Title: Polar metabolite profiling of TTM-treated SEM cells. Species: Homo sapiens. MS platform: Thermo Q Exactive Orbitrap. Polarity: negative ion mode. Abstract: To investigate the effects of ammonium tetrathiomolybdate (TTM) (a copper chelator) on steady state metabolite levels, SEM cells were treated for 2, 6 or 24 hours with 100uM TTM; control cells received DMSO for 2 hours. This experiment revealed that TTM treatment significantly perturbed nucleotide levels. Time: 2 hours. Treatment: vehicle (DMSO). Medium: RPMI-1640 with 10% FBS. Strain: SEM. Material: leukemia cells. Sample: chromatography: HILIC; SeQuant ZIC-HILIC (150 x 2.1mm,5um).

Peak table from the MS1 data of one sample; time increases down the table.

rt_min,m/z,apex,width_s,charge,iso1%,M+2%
10.96,483.060,2.6e5,7,-,-,-
10.96,411.078,2.5e5,22,-,-,-
10.98,134.987,4.0e5,14,-,-,-
10.98,481.063,3.8e5,39,-,-,-
10.98,116.035,2.9e5,6,-,-,-
10.98,281.040,2.3e5,7,-,-,-
10.98,109.029,2.2e5,5,-,-,-
11.00,435.058,2.2e6,20,1,17,-
11.00,423.052,1.8e6,21,-,-,-
11.00,423.046,1.5e6,19,-,-,-
11.00,495.043,7.8e5,17,-,-,-
11.00,479.047,7.4e5,24,-,-,-
11.00,266.051,5.9e5,31,-,-,-
11.00,343.030,5.4e5,31,-,-,-
11.00,396.019,3.6e5,27,-,-,-
11.00,183.030,3.0e5,34,-,-,-
11.00,306.082,2.7e5,13,-,-,-
11.02,104.035,3.6e6,13,-,-,-
11.02,426.030,8.4e5,14,-,-,-
11.02,491.048,6.6e5,20,-,-,-
11.02,434.061,6.1e5,16,-,-,-
11.02,391.031,6.1e5,12,-,-,-
11.02,276.044,5.9e5,22,-,-,-
11.02,346.041,3.3e5,6,-,-,-
11.02,507.043,3.1e5,19,-,-,-
11.02,322.030,3.1e5,9,-,-,-
11.02,429.052,2.9e5,17,-,-,-
11.02,362.016,2.8e5,12,-,-,-
11.02,231.062,2.8e5,8,-,-,-
11.02,419.082,2.8e5,15,-,-,-
11.02,135.043,2.5e5,16,-,-,-
11.02,477.033,2.3e5,13,-,-,-
11.02,157.050,2.3e5,26,-,-,-
11.02,287.052,2.3e5,8,-,-,-
11.02,107.999,2.0e5,30,-,-,-
11.04,392.027,1.4e6,13,-,-,-
11.04,229.035,1.2e6,16,-,-,-
11.04,350.041,1.1e6,34,-,-,-
11.04,381.048,1.0e6,30,-,-,-
11.04,332.062,1.0e6,42,-,-,-
11.04,310.049,7.6e5,16,-,-,-
11.04,280.039,7.6e5,15,-,-,-
11.04,458.902,7.2e5,36,-,-,-
11.04,436.041,4.8e5,16,-,-,-
11.04,407.094,3.4e5,16,-,-,-
11.04,297.882,3.3e5,15,-,-,-
11.04,156.030,2.9e5,29,-,-,-
11.04,135.016,2.7e5,12,-,-,-
11.04,325.020,2.1e5,15,-,-,-
11.06,437.037,1.6e6,21,1,20,-
11.06,228.996,1.2e6,32,-,-,-
11.06,132.030,8.7e5,16,-,-,-
11.06,275.051,7.1e5,14,-,-,-
11.06,203.067,4.9e5,14,-,-,-
11.06,248.973,2.7e5,14,-,-,-
11.06,449.037,2.7e5,30,-,-,-
11.06,466.051,2.5e5,10,-,-,-
11.06,461.037,2.5e5,9,-,-,-
11.06,259.984,2.4e5,15,-,-,-
11.06,202.035,2.0e5,17,-,-,-
11.08,179.019,1.8e6,17,-,-,-
11.08,207.004,4.9e5,9,-,-,-
11.08,361.058,4.7e5,13,-,-,-
11.08,105.023,3.6e5,15,-,-,-
11.08,319.043,3.3e5,19,-,-,-
11.08,286.056,2.5e5,23,-,-,-
11.08,321.001,2.2e5,26,-,-,-
11.08,465.088,2.1e5,13,-,-,-
11.10,175.036,3.7e5,17,-,-,-
11.10,105.015,3.5e5,9,-,-,-
11.10,178.007,2.6e5,8,-,-,-
11.10,100.040,2.6e5,29,-,-,-
11.10,134.988,2.5e5,31,-,-,-
11.10,482.046,2.5e5,9,-,-,-
11.12,262.056,3.2e6,13,1,10,-
11.12,395.027,1.3e6,16,-,-,-
11.12,260.041,1.2e6,16,-,-,-
11.12,270.025,1.1e6,14,-,-,-
11.12,483.043,7.7e5,17,-,-,-
11.12,459.000,5.8e5,19,-,-,-
11.12,134.047,4.6e5,8,-,-,-
11.12,289.020,2.9e5,27,-,-,-
11.12,169.007,2.6e5,169,-,-,-
11.12,401.072,2.2e5,10,-,-,-
11.12,393.047,2.2e5,27,-,-,-
11.12,458.038,2.2e5,10,-,-,-
11.13,128.035,3.8e6,9,-,-,-
11.13,267.035,3.2e6,13,1,15,-
11.13,242.030,2.8e6,13,1,9,-
11.13,261.948,1.6e6,14,-,-,-
11.13,467.047,7.1e5,41,1,25,-
11.13,422.038,6.9e5,16,-,-,-
11.13,277.018,5.8e5,30,-,-,-
11.13,218.030,5.8e5,22,-,-,-
11.13,460.900,4.2e5,43,-,-,-
11.13,551.068,3.9e5,12,-,-,-
11.13,105.023,3.7e5,7,-,-,-
11.13,464.035,3.5e5,15,-,-,-
11.13,434.093,2.4e5,23,-,-,-
11.13,386.072,2.3e5,31,-,-,-
11.13,143.035,2.1e5,10,-,-,-
11.13,279.014,2.0e5,9,-,-,-
11.15,363.057,2.9e6,13,1,11,-
11.15,329.051,1.4e6,12,1,13,-
11.15,423.077,1.3e6,24,1,14,-
11.15,465.032,1.2e6,14,1,16,-
11.15,395.083,9.0e5,31,-,-,-
11.15,230.030,3.5e5,14,-,-,-
11.15,189.040,3.0e5,26,-,-,-
11.15,343.077,2.3e5,15,-,-,-
11.15,282.054,2.2e5,7,-,-,-
11.15,313.020,2.1e5,7,-,-,-
11.17,299.040,9.9e5,26,-,-,-
11.17,177.040,9.1e5,13,-,-,-
11.17,557.080,4.6e5,14,-,-,-
11.17,256.046,3.6e5,20,-,-,-
11.17,252.044,3.1e5,22,-,-,-
11.17,525.052,2.6e5,17,-,-,-
11.17,297.046,2.4e5,24,-,-,-
11.19,303.083,9.4e5,14,-,-,-
11.19,381.067,4.3e5,17,-,-,-
11.19,374.072,2.8e5,57,-,-,-
11.19,288.917,2.6e5,26,-,-,-
11.19,214.035,2.4e5,26,-,-,-
11.19,322.077,2.1e5,28,-,-,-
11.21,241.011,5.9e5,10,-,-,-
11.21,521.058,4.6e5,13,-,-,-
11.21,227.201,2.4e5,30,-,-,-
11.21,151.040,2.2e5,9,-,-,-
11.23,351.056,7.1e5,40,-,-,-
11.23,286.919,5.9e5,57,-,-,-
11.23,304.011,4.4e5,13,-,-,-
11.23,402.010,3.9e5,19,-,-,-
11.23,285.072,3.0e5,14,-,-,-
11.23,239.040,2.9e5,29,-,-,-
11.23,136.994,2.5e5,10,-,-,-
11.23,213.999,2.2e5,7,-,-,-
11.25,128.035,3.7e6,118,-,-,-
11.25,368.976,1.7e6,17,1,10,-
11.25,134.046,1.1e6,10,-,-,-
11.25,385.099,4.0e5,29,-,-,-
11.25,155.035,2.8e5,36,-,-,-
11.25,130.998,2.5e5,8,-,-,-
11.25,376.020,2.4e5,7,-,-,-
11.25,393.981,2.3e5,19,-,-,-
11.27,184.985,3.3e5,15,-,-,-
11.27,314.051,3.2e5,38,-,-,-
11.27,163.113,3.2e5,43,-,-,-
11.27,162.040,2.7e5,9,-,-,-
11.29,206.030,1.8e6,15,-,-,-
11.29,366.067,7.7e5,30,-,-,-
11.29,360.057,6.3e5,17,-,-,-
11.29,334.985,5.9e5,13,-,-,-
11.29,446.953,5.5e5,13,-,-,-
11.29,417.067,4.3e5,29,-,-,-
11.29,375.037,4.0e5,29,-,-,-
11.29,390.067,2.8e5,34,-,-,-
11.29,403.032,2.6e5,14,-,-,-
11.31,239.003,8.0e5,19,-,-,-
11.31,333.026,5.4e5,9,-,-,-
11.31,396.970,4.4e5,43,-,-,-
11.31,236.970,4.0e5,9,-,-,-
11.31,116.035,3.7e5,12,-,-,-
11.31,204.003,3.0e5,12,-,-,-
11.31,469.063,2.6e5,7,-,-,-
11.33,121.003,3.8e6,19,-,-,-
11.33,101.005,1.6e6,7,-,-,-
11.33,334.021,1.3e6,13,-,-,-
11.33,192.981,1.3e6,12,-,-,-
11.33,144.995,1.1e6,14,-,-,-
11.33,365.017,1.1e6,28,-,-,-
11.33,140.980,6.8e5,16,-,-,-
11.33,360.934,4.3e5,9,-,-,-
11.33,237.003,3.2e5,12,-,-,-
11.33,404.937,2.2e5,8,-,-,-
11.33,135.945,2.1e5,41,-,-,-
11.35,260.986,8.2e5,12,-,-,-
11.35,262.950,4.4e5,7,-,-,-
11.35,350.966,3.8e5,9,-,-,-
11.35,74.001,3.1e5,17,-,-,-
11.35,270.958,3.0e5,7,-,-,-
11.35,394.043,2.3e5,15,-,-,-
11.37,349.002,6.5e5,14,-,-,-
11.37,281.964,3.4e5,12,-,-,-
11.37,364.021,2.7e5,22,-,-,-
11.37,314.948,2.6e5,8,-,-,-
11.37,144.030,2.4e5,24,-,-,-
11.37,365.034,2.2e5,20,-,-,-
11.37,146.024,2.0e5,8,-,-,-
11.39,359.938,7.2e5,12,-,-,-
11.39,258.025,4.3e5,28,-,-,-
11.39,100.008,4.0e5,12,-,-,-
11.39,119.008,2.4e5,12,-,-,-
11.39,73.996,2.3e5,13,-,-,-
11.39,383.082,2.1e5,16,-,-,-
11.41,116.983,1.3e6,19,-,-,-
11.41,359.073,4.7e5,14,-,-,-
11.41,284.041,2.2e5,12,-,-,-
11.43,425.093,2.3e5,14,-,-,-
11.43,118.964,2.2e5,11,-,-,-
11.45,233.010,3.2e6,4,-,-,-
11.45,351.037,3.0e6,5,-,-,-
11.45,262.025,2.7e6,5,-,-,-
11.45,101.005,2.1e6,7,-,-,-
11.45,321.027,1.7e6,6,-,-,-
11.45,290.020,1.5e6,15,-,-,-
11.45,293.032,1.4e6,9,-,-,-
11.45,319.011,1.4e6,5,-,-,-
11.45,202.004,1.4e6,14,-,-,-
11.45,261.005,1.2e6,4,-,-,-
11.45,158.014,1.0e6,14,-,-,-
11.45,350.041,1.0e6,5,-,-,-
11.45,300.036,9.3e5,15,-,-,-
11.45,279.052,8.0e5,4,-,-,-
11.45,219.031,7.6e5,8,-,-,-
11.45,212.020,7.4e5,14,-,-,-
11.45,252.998,6.1e5,13,-,-,-
11.45,259.984,4.4e5,5,-,-,-
11.45,335.072,4.2e5,13,-,-,-
11.45,364.032,4.0e5,13,-,-,-
11.45,292.036,3.2e5,14,-,-,-
11.45,201.992,3.1e5,10,-,-,-
11.45,363.037,3.1e5,19,-,-,-
11.45,394.991,3.1e5,12,-,-,-
11.45,495.042,3.0e5,11,-,-,-
11.45,260.992,2.6e5,28,-,-,-
11.45,193.007,2.3e5,29,-,-,-
11.45,118.005,2.3e5,9,-,-,-
11.45,344.008,2.3e5,12,-,-,-
11.45,171.066,2.1e5,8,-,-,-
11.45,330.046,2.0e5,12,-,-,-
11.46,460.899,2.5e5,13,-,-,-
11.46,188.020,2.5e5,23,-,-,-
11.46,411.077,2.3e5,15,-,-,-
11.46,419.027,2.2e5,17,-,-,-
11.48,334.046,2.3e6,18,-,-,-
11.48,201.004,1.4e6,19,-,-,-
11.48,343.030,7.9e5,18,-,-,-
11.48,114.056,2.4e5,76,-,-,-
11.48,451.072,2.3e5,11,-,-,-
11.48,316.011,2.3e5,12,-,-,-
11.48,385.041,2.1e5,6,-,-,-
11.50,267.035,2.1e6,14,-,-,-
11.50,345.046,1.7e6,18,1,14,-
11.50,362.993,6.4e5,295,-,-,-
11.50,301.056,5.7e5,20,-,-,-
11.50,348.057,4.7e5,14,-,-,-
11.50,390.981,3.4e5,6,-,-,-
11.50,211.024,2.9e5,11,-,-,-
11.50,351.018,2.9e5,7,-,-,-
11.50,448.969,2.6e5,9,-,-,-
11.50,124.040,2.1e5,8,-,-,-
11.52,395.027,2.3e6,15,-,-,-
11.52,424.041,1.8e6,9,-,-,-
11.52,381.048,1.3e6,16,-,-,-
11.52,407.027,8.3e5,12,-,-,-
11.52,439.034,7.5e5,7,-,-,-
11.52,352.982,5.5e5,19,-,-,-
11.52,417.052,4.3e5,6,-,-,-
11.52,465.069,3.3e5,32,-,-,-
11.52,295.066,2.4e5,13,-,-,-
11.52,183.004,2.0e5,9,-,-,-
11.54,87.009,1.4e6,33,-,-,-
11.54,441.049,1.2e6,13,-,-,-
11.54,364.051,4.4e5,14,-,-,-
11.54,380.052,4.3e5,15,-,-,-
11.54,497.058,3.9e5,13,-,-,-
11.54,189.004,3.7e5,38,-,-,-
11.54,247.007,3.2e5,12,-,-,-
11.54,250.028,3.0e5,8,-,-,-
11.54,440.997,2.6e5,8,-,-,-
11.54,450.088,2.5e5,34,-,-,-
11.54,404.083,2.4e5,52,-,-,-
11.54,275.020,2.3e5,13,-,-,-
11.54,291.053,2.0e5,15,-,-,-
11.56,367.032,9.0e5,19,-,-,-
11.56,394.031,5.4e5,15,-,-,-
11.56,207.051,2.5e5,25,-,-,-
11.56,406.043,2.2e5,13,-,-,-
11.56,256.046,2.1e5,28,-,-,-
11.58,303.999,3.0e6,10,-,-,-
11.58,250.950,2.9e6,15,-,-,-
11.58,328.927,2.8e6,13,-,-,-
11.58,426.057,1.4e6,15,-,-,-
11.58,426.041,8.8e5,12,-,-,-
11.58,443.013,6.4e5,19,-,-,-
11.58,206.960,4.0e5,14,-,-,-
11.58,333.082,2.9e5,46,-,-,-
11.58,413.002,2.5e5,14,-,-,-
11.58,127.040,2.4e5,16,-,-,-
11.60,147.030,3.2e6,30,1,7,-
11.60,100.988,1.6e6,19,-,-,-
11.60,161.026,8.8e5,13,-,-,-
11.60,202.941,8.3e5,21,-,-,-
11.60,134.975,7.4e5,14,-,-,-
11.60,323.006,6.1e5,7,-,-,-
11.60,308.062,4.4e5,16,-,-,-
11.60,257.981,4.3e5,6,-,-,-
11.60,322.980,2.7e5,118,-,-,-
11.60,396.031,2.6e5,18,-,-,-
11.60,416.943,2.5e5,13,-,-,-
11.60,284.937,2.4e5,8,-,-,-
11.60,383.063,2.4e5,37,-,-,-
11.60,212.952,2.1e5,13,-,-,-
11.62,276.072,9.8e5,16,-,-,-
11.62,418.959,8.5e5,14,-,-,-
11.62,200.952,6.1e5,13,-,-,-
11.62,165.047,3.8e5,14,-,-,-
11.62,244.014,3.6e5,14,-,-,-
11.62,165.034,3.5e5,7,-,-,-
11.62,392.977,2.7e5,12,-,-,-
11.62,330.923,2.2e5,8,-,-,-
11.64,90.992,3.8e6,20,-,-,-
11.64,397.043,3.3e6,16,1,17,-
11.64,261.005,2.1e6,18,-,-,-
11.64,226.932,2.0e6,15,-,-,-
11.64,216.979,1.6e6,12,-,-,-
11.64,245.010,1.4e6,15,-,-,-
11.64,336.057,1.3e6,35,1,13,-
11.64,290.947,1.1e6,14,-,-,-
11.64,235.026,1.1e6,16,-,-,-
11.64,396.046,9.8e5,16,-,-,-
11.64,215.983,4.6e5,11,-,-,-
11.64,205.016,4.5e5,13,-,-,-
11.64,411.039,4.1e5,7,-,-,-
11.64,329.927,2.6e5,9,-,-,-
11.64,481.063,2.5e5,15,-,-,-
11.64,439.052,2.2e5,20,-,-,-
11.66,276.004,2.4e6,13,-,-,-
11.66,232.014,2.3e6,14,-,-,-
11.66,393.011,1.4e6,3,-,-,-
11.66,321.026,1.2e6,9,-,-,-
11.66,353.053,1.1e6,11,-,-,-
11.66,88.992,1.1e6,6,-,-,-
11.66,323.042,9.6e5,8,-,-,-
11.66,319.011,8.2e5,7,-,-,-
11.66,264.024,6.2e5,16,-,-,-
11.66,88.994,6.1e5,11,-,-,-
11.66,88.965,6.0e5,11,-,-,-
11.66,338.966,5.6e5,15,-,-,-
11.66,186.969,5.2e5,16,-,-,-
11.66,260.009,5.0e5,16,-,-,-
11.66,89.010,4.7e5,25,-,-,-
11.66,352.057,4.3e5,8,-,-,-
11.66,88.997,3.7e5,14,-,-,-
11.66,366.036,3.5e5,14,-,-,-
11.66,437.037,3.5e5,9,-,-,-
11.66,191.036,2.6e5,20,-,-,-
11.66,292.960,2.6e5,8,-,-,-
11.66,289.000,2.6e5,11,-,-,-
11.66,410.989,2.4e5,14,-,-,-
11.66,88.979,2.3e5,19,-,-,-
11.66,189.021,2.1e5,11,-,-,-
11.68,322.971,3.0e6,13,1,10,-
11.68,128.968,7.3e5,15,-,-,-
11.68,114.984,6.2e5,13,-,-,-
11.68,186.965,4.6e5,27,-,-,-
11.68,388.948,3.9e5,14,-,-,-
11.68,617.153,2.5e5,13,-,-,-
11.70,221.939,3.6e6,16,-,-,-
11.70,299.916,3.1e6,16,1,32,-
11.70,300.913,2.6e6,14,-,-,-
11.70,154.947,1.6e6,14,-,-,-
11.70,203.983,1.4e6,14,-,-,-
11.70,131.998,1.1e6,14,-,-,-
11.70,376.894,1.1e6,18,-,-,-
11.70,110.970,9.9e5,35,-,-,-
11.70,149.954,9.5e5,18,-,-,-
11.70,340.982,9.4e5,16,-,-,-
11.70,288.036,6.5e5,23,-,-,-
11.70,241.994,5.7e5,14,-,-,-
11.70,310.971,5.6e5,14,-,-,-
11.70,306.925,4.6e5,18,-,-,-
11.70,166.975,2.8e5,6,-,-,-
11.70,365.993,2.0e5,20,-,-,-
11.72,178.983,7.9e5,19,-,-,-
11.72,282.956,5.2e5,13,-,-,-
11.72,144.945,3.7e5,19,-,-,-
11.72,494.078,3.0e5,20,-,-,-
11.72,166.965,3.0e5,12,-,-,-
11.72,305.061,2.1e5,9,-,-,-
11.72,238.950,2.1e5,9,-,-,-
11.74,402.995,8.1e5,23,-,-,-
11.74,300.075,3.2e5,20,-,-,-
11.74,310.049,2.5e5,23,-,-,-
11.74,611.145,2.4e5,8,-,-,-
11.74,565.085,2.0e5,13,-,-,-
11.76,321.008,7.2e5,30,-,-,-
11.76,594.925,5.5e5,16,-,-,-
11.78,504.928,4.5e5,18,-,-,-
11.78,251.961,4.5e5,23,-,-,-
11.78,437.093,3.7e5,19,-,-,-
11.78,240.999,2.6e5,13,-,-,-
11.78,405.047,2.1e5,18,-,-,-
11.80,115.003,2.7e6,6,-,-,-
11.80,363.093,5.7e5,15,-,-,-
11.80,297.046,2.7e5,43,-,-,-
11.82,231.051,2.8e5,26,-,-,-
11.83,210.972,3.4e6,28,-,-,-
11.83,209.976,8.3e5,29,-,-,-
